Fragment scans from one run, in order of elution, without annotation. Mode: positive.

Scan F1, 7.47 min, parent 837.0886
>50%: 348.0847 830.4261
15-50%: 70.0669 837.0975
4-15%: 114.0319 196.1348 253.0524 281.6937 321.6547 361.7216 390.9646 428.0371 459.7257 508.0234 512.5474 548.4462 573.4049 577.3356 584.3161 645.4357 658.1476 667.3772 684.0244 696.1149 718.4725 738.8857 739.0080 770.3831 799.9918 802.4662 812.4058 818.8396 819.1412 825.6703 830.6934 830.9487

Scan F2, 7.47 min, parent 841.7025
>50%: 136.0805 392.8648 416.2306 837.4431 839.4493
15-50%: 70.0704 173.1534 177.0887 204.0846 212.0736 233.1429 246.1937 324.1776 336.0583 343.1337 348.0952 378.7048 379.0714 389.1992 407.1855 430.8913 448.2572 458.2113 484.2532 485.9402 577.6125 581.2457 605.8831 646.0643 648.3882 710.4037 712.3792 725.9695 729.9622 732.3640 743.8718

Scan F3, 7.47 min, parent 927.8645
>50%: 53.0182 442.2699 634.1353 896.9260
15-50%: 238.2152 291.1621 323.1865 330.0900 331.1709 334.2522 367.1814 370.4255 389.1882 407.9288 432.2285 455.4628 469.2453 527.0682 547.7290 577.5753 579.6747 587.7966 634.0150 680.3354 683.8149 705.9980 712.3379 719.3806 732.0407 749.8403 783.6672 793.9652 797.6920 830.0414 837.4675 839.4738

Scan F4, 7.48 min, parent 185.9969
>50%: 86.1004 100.9930
15-50%: 44.0544 71.0751 79.0563 80.0528 88.0742 106.0777 126.0129 127.0119
4-15%: 41.0668 58.0685 60.0862 68.0500 70.0669 72.0607 73.0735 81.0480 82.9607 94.0725 96.0483 98.9919 104.1169 114.0605 124.9990 129.9397 131.8499 134.0634 137.9048 138.9664 140.0752 142.0549 143.1440 145.1841 146.9505 166.0580

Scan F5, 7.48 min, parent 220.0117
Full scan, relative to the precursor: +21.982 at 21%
>50%: 44.0497
15-50%: 84.0433
4-15%: 52.9527 82.0671 85.0474 88.0412 100.9845 110.0705 112.0239 118.9201 127.0119 128.0721 130.0711 134.0976 136.9393 138.0583 140.0170 140.9382 142.0180 145.0927 145.9930 150.8225 151.9361 153.9034 154.1249 155.1157 156.0729 156.8164 157.0788 158.9496 163.1245 166.0471 177.1467 178.9488 202.9940 217.2522

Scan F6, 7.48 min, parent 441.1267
>50%: 123.0582 225.0916
15-50%: 97.0343 179.0541 233.0658 273.1199 361.0859
4-15%: 68.9526 80.0528 81.0366 82.0951 88.0175 130.0535 134.0309 136.0576 143.8815 144.0146 150.0744 157.0665 162.0314 180.0711 183.2304 199.0824 202.0400 208.0833 209.0840 226.0710 227.0822 231.0533 238.0764 245.0639 264.8364 291.1238 311.6865 313.1695 343.0791

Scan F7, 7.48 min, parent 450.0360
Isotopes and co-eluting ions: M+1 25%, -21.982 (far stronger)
>50%: 200.9408
15-50%: 97.0329 136.0625 250.1034
4-15%: 46.0675 61.9414 98.9625 113.0840 123.0598 126.0965 146.1390 147.0954 152.1128 165.0742 177.0326 190.1100 196.2412 198.9833 206.9557 216.9974 217.1175 223.0154 225.0937 238.0829 273.1176 280.0686 282.1279 289.0557 295.7218 296.9629 306.1314 314.9827 352.0579 375.1252 393.3470 397.1580

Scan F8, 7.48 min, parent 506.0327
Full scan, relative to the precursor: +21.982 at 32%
>50%: 136.0691
15-50%: 70.0563 80.9341 97.0301 152.0660 153.0590 171.9480 184.0799 185.1702 201.0364 207.0103 257.0994 262.8367 278.1480 288.1007 296.0772 305.9052 306.1412 311.1062 326.1443 326.6825 333.1483 334.1212 340.0558 354.0886 407.3331 408.0482 418.0936 421.0644 426.3351 438.1449 471.4185 472.1878 488.0027 488.2107 502.0953

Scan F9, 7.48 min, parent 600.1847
>50%: 231.0598
15-50%: 97.0260 111.0606 129.0840 172.9002 177.0251 189.8891 228.0978 235.0266 236.9588 247.0545 277.0358 300.1610 324.0917 367.2892 391.0703 397.2196 404.0382 404.9851 408.0198 420.1392 425.8739 426.0595 445.4974 453.1325 463.1130 469.2698 471.1440 471.9618 474.7228 480.0873 511.1803 525.1697 537.1146 548.7295 600.1786

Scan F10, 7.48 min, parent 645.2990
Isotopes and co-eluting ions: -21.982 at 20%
>50%: 116.0745 309.2820 328.8146 466.2455 645.3074
15-50%: 58.0032 72.0810 74.0680 174.9204 182.0131 229.0050 326.1823 340.1310 354.1759 356.9876 387.0647 395.1859 418.3005 419.8426 421.9589 425.2592 437.8449 459.2258 461.3846 484.1668 494.2504 512.2516 525.6819 529.0190 546.2993 583.1347 623.2996 627.1722 628.3976 636.3280 641.4183

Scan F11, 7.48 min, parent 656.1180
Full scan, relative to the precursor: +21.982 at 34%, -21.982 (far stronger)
>50%: 594.1205
15-50%: 84.8906 147.0852 169.1035 179.0447 199.1161 228.1657 236.2455 242.2165 245.0749 251.1602 265.1452 271.7953 275.9958 295.9732 299.0712 350.0540 352.0658 352.4087 365.4359 366.0164 370.3661 384.0292 412.7372 420.2314 423.7882 453.4466 465.0506 467.7974 481.4586 527.0522 547.4595 576.1072 577.2007 638.1018 656.1196

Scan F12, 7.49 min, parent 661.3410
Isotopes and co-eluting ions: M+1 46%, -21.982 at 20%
>50%: 661.3389
15-50%: 57.9657 66.0523 70.0657 72.0691 84.0420 123.0520 129.1032 136.0331 142.0247 160.8707 205.0274 215.1918 216.1247 235.0891 246.2754 247.1031 266.0660 270.2799 277.1691 303.8587 308.0919 338.6552 345.3058 359.7998 415.0302 426.1059 444.3709 446.7322 465.0506 465.9967 486.5260 491.2742 504.6525 516.0374 594.1411

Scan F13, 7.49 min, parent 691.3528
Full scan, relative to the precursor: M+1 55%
>50%: 691.3511
15-50%: 459.1836 661.8558
4-15%: 50.9432 70.9401 140.1817 155.0947 159.0949 177.0588 201.1281 231.9001 244.0726 282.0335 283.1817 351.0592 354.7448 355.7222 401.1281 446.5214 447.2790 462.3814 479.9211 488.2293 491.2493 495.0693 495.2475 523.1169 531.7215 537.9128 557.0768 568.1505 569.1022 628.4363 634.5956 661.3172 673.3995

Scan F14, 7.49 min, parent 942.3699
>50%: 942.3631
15-50%: 282.3215
4-15%: 74.0571 128.9563 169.1071 172.9908 234.9576 286.3168 298.7165 305.0063 341.8775 387.1061 401.6660 413.2513 418.0936 432.8131 437.6596 447.7071 448.1621 506.1975 588.7239 591.9507 614.4091 635.2720 687.0345 691.3438 726.7878 730.2131 771.3901 810.4404 811.4570 828.1964 839.4211 866.4478 880.9620 889.7015

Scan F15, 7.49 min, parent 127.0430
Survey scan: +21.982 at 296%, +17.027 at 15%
>50%: 85.0771
15-50%: 43.0186 44.0618 45.0147 45.9768 48.9469 51.0214 52.9169 53.0407 56.0441 58.0684 58.9844 63.9269 66.9553 68.0534 69.0529 72.9858 76.0072 77.0929 78.9288 81.0491 81.9054 82.0454 83.0221 83.9170 88.9017 89.0250 92.9715 95.9546 102.0578 103.0854 107.0874 108.9834 109.9745 110.8991 113.0554

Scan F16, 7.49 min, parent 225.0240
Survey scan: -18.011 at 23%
>50%: 96.0827
15-50%: 70.0668 90.0196
4-15%: 43.0204 55.0188 69.0378 81.0365 82.0696 82.9978 84.0432 88.0253 98.1003 98.9918 109.0348 122.1027 127.0419 136.0362 208.1885

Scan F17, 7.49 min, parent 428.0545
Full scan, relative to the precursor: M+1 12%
>50%: 136.0657
4-15%: 348.0844

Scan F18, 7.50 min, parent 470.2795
>50%: 84.0832 136.0690 470.2775
15-50%: 208.0689 386.1164
4-15%: 86.0651 97.0272 130.0533 142.0346 164.0716 179.0558 227.1201 238.0762 243.0547 247.0918 256.0995 274.1076 279.0954 291.0755 299.0684 308.1013 311.0835 348.0975 416.1442 434.1381

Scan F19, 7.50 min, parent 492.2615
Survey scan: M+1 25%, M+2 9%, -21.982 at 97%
>50%: 272.1450 372.2152 470.2775
15-50%: 48.9007 70.0645 71.0786 73.0650 84.0896 126.0522 141.9760 146.0777 171.0773 175.1191 184.0797 185.0859 189.0455 195.0948 204.0945 208.0648 216.1079 227.0629 234.0857 238.0935 255.1109 271.0287 275.0834 275.8928 287.2375 288.8308 289.1677 338.1584 355.1945 386.1192 434.1498 474.2386 475.2307

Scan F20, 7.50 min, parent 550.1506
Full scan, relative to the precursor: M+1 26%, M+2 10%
>50%: 177.0380 231.0488 421.0928
15-50%: 243.0503 245.0680 271.0287 318.0702 475.1143
4-15%: 130.0517 136.0444 170.0348 193.0704 209.0573 211.0820 235.0285 275.0251 288.0718 289.0649 306.0844 346.0631 492.2522

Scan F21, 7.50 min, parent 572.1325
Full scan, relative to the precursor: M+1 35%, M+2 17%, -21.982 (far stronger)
>50%: 177.0380 184.0797 421.0928 443.0797
15-50%: 52.9210 123.0643 130.0597 149.9830 193.0685 211.0187 226.0961 231.0531 235.0414 243.0525 245.0746 259.1606 266.9995 271.0356 275.0391 288.0885 299.0198 305.1581 318.0677 330.0897 342.0851 346.0631 360.2207 373.1675 383.3708 386.0750 404.0236 430.1911 457.2187 475.1205 504.9835 550.1355

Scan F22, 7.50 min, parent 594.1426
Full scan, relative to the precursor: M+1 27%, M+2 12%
>50%: 177.0362 421.1043
15-50%: 231.0467 235.0285 243.0547 245.0724 318.0753 475.1021 550.1388
4-15%: 120.0861 136.0493 140.0069 149.0362 162.0456 170.0329 190.8041 193.0607 211.0800 215.0597 224.9902 228.2228 257.0878 271.0425 275.0298 285.1881 287.0208 287.9478 288.0789 304.1352 305.0280 306.0794 340.0787 340.8541 346.0736 353.9269 372.1204

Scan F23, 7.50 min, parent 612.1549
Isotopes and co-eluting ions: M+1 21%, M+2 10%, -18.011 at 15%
>50%: 177.0380 421.1043
15-50%: 231.0531 243.0525 306.0868 475.1174 550.1520
4-15%: 245.0724 271.0333 275.0274 318.0728 346.0657

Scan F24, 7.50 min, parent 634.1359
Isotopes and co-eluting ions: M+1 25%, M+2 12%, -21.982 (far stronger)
>50%: 572.1297
15-50%: 421.0985 443.0826 475.1143
4-15%: 177.0399 330.0871 550.1553 634.1347

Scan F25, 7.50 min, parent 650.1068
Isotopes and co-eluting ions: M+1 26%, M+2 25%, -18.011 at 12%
>50%: 572.1297 588.1028
4-15%: 43.9583 100.0151 121.0814 184.0854 198.0030 248.0360 276.0912 296.0502 310.0508 320.8005 323.1609 330.0769 341.1499 344.0373 346.0526 361.0321 367.8250 374.3984 377.9883 417.2057 428.0601 430.8005 438.5092 443.0856 459.0536 481.3964 487.9928 506.2349 511.2686 520.8687 521.0227 528.1427 532.8427 632.0837

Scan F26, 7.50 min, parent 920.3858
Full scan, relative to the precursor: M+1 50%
>50%: 248.1334 451.2253 673.2675 920.3942
15-50%: 290.1005 350.1877 356.1646 366.1585 433.2016 588.0892 613.2906 875.4053 902.3799
4-15%: 70.0574 155.9762 173.0479 183.0153 204.0965 216.1100 226.9718 235.0974 259.0723 276.1379 278.0516 280.8308 353.4010 372.9857 396.7935 401.6965 435.7883 439.7343 456.2155 468.4172 602.1696 628.3123 650.2391

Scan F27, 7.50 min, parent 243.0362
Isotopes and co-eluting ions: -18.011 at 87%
>50%: 98.9890
15-50%: 41.9550 44.0357 56.0462 81.0390 82.0352 84.0845 85.0330 86.0312 88.0411 109.0348 110.0718 117.0667 125.0020 127.0466 129.9540 130.1223 131.0248 131.8691 132.0660 132.8878 140.0152 142.0480 146.0675 149.8488 151.0054 153.0918 154.8199 155.1366 155.9235 159.2011 160.0001 168.1124 180.0916 184.0797 208.1824

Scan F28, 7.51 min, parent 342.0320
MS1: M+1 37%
>50%: 97.0286
15-50%: 244.0526
4-15%: 70.0645 71.0750 81.0352 86.1016 103.0540 104.1153 112.0535 113.0390 124.0891 131.0505 144.0583 159.0593 170.0952 181.0585 183.1580 183.9653 184.0816 184.9788 187.0143 202.9517 209.0675 213.0241 222.9731 227.0756 245.1098 264.9573 282.0474 282.9757 295.0476 314.1274 324.0407 324.2102

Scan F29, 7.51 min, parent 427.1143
>50%: 130.0517 177.0380 231.0467 235.0306 244.0460 298.0607
15-50%: 97.0328 122.0328 136.0722 137.0724 145.0654 151.9844 153.0675 184.0816 195.0340 199.0782 242.2337 281.0829 350.0273 368.0541 409.1158
4-15%: 124.0672 154.0078 169.8644 179.0558 181.0358 185.9971 209.0126 211.0350 215.0885 233.0655 234.0986 241.0475 243.0744 245.0702 256.0950

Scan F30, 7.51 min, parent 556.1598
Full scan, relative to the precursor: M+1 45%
>50%: 427.1098
15-50%: 44.9007 53.0355 70.0703 86.0938 131.8449 147.0833 177.0324 184.0873 189.0977 199.0762 231.0488 234.9811 243.0591 244.0416 249.0618 298.0679 307.0366 327.7066 339.8792 342.1241 348.8530 357.0802 361.0454 371.2073 406.9980 409.0988 410.0914 435.1372 438.9184 441.2711 453.9041 479.6527 481.1343 509.1640 556.1677

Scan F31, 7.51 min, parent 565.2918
>50%: 436.1082 490.1218
15-50%: 52.0789 70.0750 160.1815 177.0343 179.0577 211.0269 226.0898 231.0616 233.8923 235.0306 243.1073 245.0724 258.0441 260.0845 277.9672 304.0225 304.7360 305.0231 305.7943 306.0966 308.1063 310.1448 333.0787 340.0761 361.0801 369.0308 371.2371 395.8759 400.0785 400.3484 402.2544 410.9969 415.0813 418.0788

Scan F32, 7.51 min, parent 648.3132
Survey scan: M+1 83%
>50%: 231.2390
15-50%: 114.9777 129.1334 130.0133 131.0408 146.9827 184.0778 209.8302 242.1485 296.2534 318.0627 340.0165 345.3367 352.6563 353.8952 357.1891 361.0614 387.2993 392.8004 410.0686 424.1553 467.8242 470.9695 472.5263 472.7310 476.2147 481.8960 490.0969 519.1478 526.2711 534.7324 568.4446 585.2877 596.1289 633.3387 640.7379

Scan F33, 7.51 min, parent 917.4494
>50%: 917.4589
4-15%: 184.0816 440.2119 548.7486 602.1454 602.2903 671.3180 717.3234 770.3785 914.6048
<4%: 181.8783 217.1877 244.1953 256.1400 262.2716 264.8041 264.9299 266.7630 279.0719 286.9232 295.1200 309.2470 309.9048 326.2276 331.3241 340.8359 351.1668 698.3445 701.8586 708.4379 714.3867 719.9757 721.8926 741.9636 745.8695 752.4009

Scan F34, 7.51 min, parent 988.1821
>50%: 418.1477 531.2349 917.4291 982.1799 982.4883 988.1746
15-50%: 246.0502 247.9209 473.2200 484.3951 489.7485 491.6506 499.5755 503.1251 503.2512 510.2713 513.5273 524.0586 530.6779 532.2039 542.2659 546.9920 557.5208 559.2941 566.9111 568.2704 570.0273 573.2799 588.3209 592.8257 593.6164 606.8135 609.3121 615.8060 619.3090 897.5062

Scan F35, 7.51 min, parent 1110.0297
>50%: 1110.0393
15-50%: 184.0759 190.8701 198.0188 200.1862 204.0784 209.0228 227.1031 235.1750 240.2713 247.8789 254.8169 256.1108 257.2591 259.0904 264.2623 278.9146 291.1331 291.2937 297.0352 374.9152 434.2641 497.0344 576.6498 660.3519 694.1912 736.9916 752.2815 761.9023 771.8186 794.4715 982.1667 982.6777 983.6295 988.0510 1018.9825

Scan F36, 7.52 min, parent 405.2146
>50%: 97.0314
4-15%: 84.0870 129.1078 147.1190 195.0850 258.1547 387.2052

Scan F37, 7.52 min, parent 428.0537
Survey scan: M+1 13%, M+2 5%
>50%: 136.0656
4-15%: 348.0843

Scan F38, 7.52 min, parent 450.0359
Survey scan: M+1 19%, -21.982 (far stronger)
>50%: 136.0656 200.9445
15-50%: 97.0314 216.9951 250.1075 296.9649
4-15%: 59.9631 101.8832 120.9686 184.0739 198.9850 314.9723 348.0869

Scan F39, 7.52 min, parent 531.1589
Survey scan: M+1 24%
>50%: 184.0796

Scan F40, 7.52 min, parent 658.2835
>50%: 180.0953 184.0815
15-50%: 259.0994
4-15%: 161.1309 166.9391 188.9450 200.7652 204.0924 207.1313 215.0390 226.1320 232.0945 236.9542 245.2924 253.8263 256.9233 264.9687 274.0726 275.8180 312.1676 329.1914 372.0091 379.1558 381.4497 392.8588 393.1736 400.1599 401.4767 408.6724 427.7634 434.3196 438.1149 499.9398 510.9889 522.8752 596.1254

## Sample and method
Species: Homo sapiens
Instrument: ABI Sciex 6600 TripleTOF
Study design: Untargeted metabolomics of MCF-7 breast cancer cells comparing control cells with YEATS4 knockdown cells. The study tests how this histone crotonylation reader affects fatty acid metabolism. Pooled QC samples were also run.
Material: breast cancer cells
Genotype: YEATS6 knockdown
Strain: MCF-7
Sample: sample source: MCF-7 cell
Data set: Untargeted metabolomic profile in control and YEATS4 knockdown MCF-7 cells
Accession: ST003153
